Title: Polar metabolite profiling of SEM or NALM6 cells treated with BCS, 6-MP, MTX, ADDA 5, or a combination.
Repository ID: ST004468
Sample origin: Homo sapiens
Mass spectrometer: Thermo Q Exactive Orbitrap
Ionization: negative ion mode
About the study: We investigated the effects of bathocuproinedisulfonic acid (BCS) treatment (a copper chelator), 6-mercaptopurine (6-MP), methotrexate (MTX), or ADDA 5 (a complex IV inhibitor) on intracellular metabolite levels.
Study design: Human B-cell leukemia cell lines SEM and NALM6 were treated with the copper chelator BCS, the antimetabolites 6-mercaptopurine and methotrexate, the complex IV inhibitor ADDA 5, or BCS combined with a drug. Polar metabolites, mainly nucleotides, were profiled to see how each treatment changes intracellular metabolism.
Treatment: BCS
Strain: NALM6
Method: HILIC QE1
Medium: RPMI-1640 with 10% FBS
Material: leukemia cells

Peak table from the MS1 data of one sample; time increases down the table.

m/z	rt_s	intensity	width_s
305.052	510	5.0e6	3
396.999	510	4.9e6	3
374.042	510	3.9e6	3
573.032	510	3.9e6	3
85.030	510	3.9e6	8
331.072	510	3.9e6	3
249.062	510	3.8e6	4
391.034	510	3.7e6	3
406.009	510	3.6e6	3
321.047	510	3.4e6	4
261.073	510	3.4e6	3
323.063	510	3.3e6	4
182.059	510	3.3e6	13
104.035	510	3.2e6	10
247.046	510	3.0e6	4
393.049	510	2.9e6	3
175.039	510	2.8e6	5
409.044	510	2.7e6	3
119.035	510	2.7e6	6
327.048	510	2.6e6	3
229.977	510	2.5e6	4
366.068	510	2.1e6	3
157.014	510	1.9e6	13
413.067	510	1.9e6	3
168.043	510	1.8e6	13
83.014	510	1.8e6	8
427.055	510	1.8e6	3
163.025	510	1.7e6	18
550.119	510	1.6e6	3
174.963	510	1.6e6	11
344.060	510	1.6e6	3
358.047	510	1.4e6	3
141.020	510	1.4e6	6
365.037	510	1.3e6	3
339.058	510	1.3e6	3
409.100	510	1.3e6	4
124.008	510	1.3e6	6
294.084	510	1.3e6	12
100.041	510	1.2e6	18
244.060	510	1.2e6	4
337.998	510	1.2e6	3
381.982	510	1.2e6	3
364.992	510	1.2e6	3
174.041	510	1.2e6	19
151.052	510	1.1e6	21
219.051	510	1.1e6	5
201.021	510	1.0e6	5
168.028	510	1.0e6	8
169.014	510	1.0e6	18
197.003	510	1.0e6	31
390.037	510	1.0e6	3
374.086	510	1.0e6	3
391.089	510	9.8e5	3
353.009	510	9.4e5	3
130.015	510	9.3e5	18
349.042	510	9.2e5	4
178.032	510	8.8e5	5
253.002	510	8.8e5	3
245.031	510	8.5e5	3
262.018	510	8.4e5	3
361.023	510	8.2e5	4
534.959	510	8.1e5	3
278.999	510	8.1e5	5
110.991	510	7.7e5	29
382.966	510	7.4e5	3
308.024	510	7.3e5	4
319.079	510	7.1e5	3
108.022	510	7.1e5	13
217.036	510	7.0e5	27
337.042	510	7.0e5	5
153.020	510	6.9e5	14
185.987	510	6.9e5	21
300.049	510	6.9e5	3
139.004	510	6.8e5	8
272.089	510	6.8e5	4
408.048	510	6.8e5	3
389.035	510	6.8e5	3
123.009	510	6.6e5	27
338.074	510	6.6e5	4
133.014	510	6.5e5	10
234.992	510	6.5e5	3
295.067	510	6.4e5	3
83.025	510	6.3e5	27
199.025	510	6.3e5	19
218.067	510	6.2e5	5
293.052	510	6.1e5	5
265.057	510	6.1e5	4
327.034	510	6.0e5	6
317.033	510	6.0e5	4
426.938	510	5.8e5	3
276.073	510	5.8e5	3
159.030	510	5.8e5	11
291.009	510	5.8e5	3
489.075	510	5.8e5	11
335.965	510	5.7e5	3
392.053	510	5.7e5	4
332.063	510	5.4e5	4
172.958	510	5.4e5	16
231.051	510	5.3e5	3
287.041	510	5.3e5	5
408.060	510	5.3e5	4
251.041	510	5.2e5	4
352.014	510	5.2e5	3
229.987	510	5.1e5	4
405.068	510	5.1e5	6
187.025	510	5.1e5	11
461.076	510	5.0e5	4
334.077	510	5.0e5	4
343.092	510	5.0e5	3
563.950	510	5.0e5	5
112.012	510	5.0e5	10
142.015	510	5.0e5	29
235.046	510	4.9e5	5
136.033	510	4.9e5	26
329.113	510	4.8e5	3
262.057	510	4.8e5	4
177.040	510	4.8e5	16
108.043	510	4.8e5	6
263.042	510	4.7e5	3
322.079	510	4.7e5	3
214.985	510	4.7e5	32
137.025	510	4.6e5	26
313.998	510	4.1e5	4
243.015	510	4.1e5	4
379.089	510	4.1e5	3
291.073	510	4.1e5	5
426.956	510	4.1e5	5
112.004	510	4.1e5	16
687.125	510	4.0e5	5
118.051	513	1.7e6	13
244.059	513	1.3e6	3
236.037	515	5.7e5	5
167.989	515	5.7e5	24
275.014	515	4.7e5	4
151.994	515	4.5e5	18
175.033	516	1.3e6	11
179.046	516	7.9e5	19
125.025	516	7.4e5	19
168.013	516	6.9e5	31
135.057	516	6.8e5	19
283.265	516	5.5e5	18
200.998	516	4.6e5	32
153.067	516	4.2e5	16
156.031	516	4.1e5	26
686.122	517	8.8e5	6
123.999	518	5.8e6	18
106.996	518	5.0e6	11
169.992	518	5.0e6	32
327.048	518	3.2e6	5
569.013	518	2.8e6	4
320.063	518	2.6e6	7
558.066	518	2.5e6	6
413.067	518	2.5e6	5
566.979	518	2.5e6	3
137.041	518	2.0e6	16
88.004	518	2.0e6	31
251.024	518	1.9e6	7
132.030	518	1.8e6	16
136.041	518	1.6e6	27
80.965	518	1.5e6	26
335.017	518	1.5e6	4
138.986	518	1.4e6	27
335.063	518	1.3e6	5
152.989	518	1.3e6	21
181.062	518	1.2e6	16
170.998	518	1.2e6	8
248.984	518	1.1e6	8
137.036	518	1.1e6	27
525.038	518	1.1e6	6
302.052	518	1.1e6	4
123.057	518	1.1e6	13
244.059	518	1.1e6	3
589.027	518	1.0e6	5
245.972	518	9.8e5	10
354.073	518	9.8e5	4
457.057	518	9.4e5	5
197.057	518	8.9e5	11
150.044	518	8.9e5	14
124.041	518	8.9e5	21
365.003	518	8.7e5	3
131.035	518	8.5e5	14
140.035	518	8.4e5	26
121.041	518	8.1e5	21
152.996	518	8.0e5	13
255.063	518	7.8e5	4
308.982	518	7.8e5	3
325.998	518	7.8e5	3
152.036	518	7.7e5	27
397.965	518	7.7e5	3
411.051	518	7.6e5	5
319.079	518	7.4e5	5
261.062	518	7.4e5	4
212.057	518	7.4e5	14
226.084	518	7.3e5	4
473.081	518	7.2e5	5
697.053	518	7.0e5	4
212.963	518	6.9e5	11
189.052	518	6.9e5	19
245.031	518	6.7e5	3
369.021	518	6.5e5	5
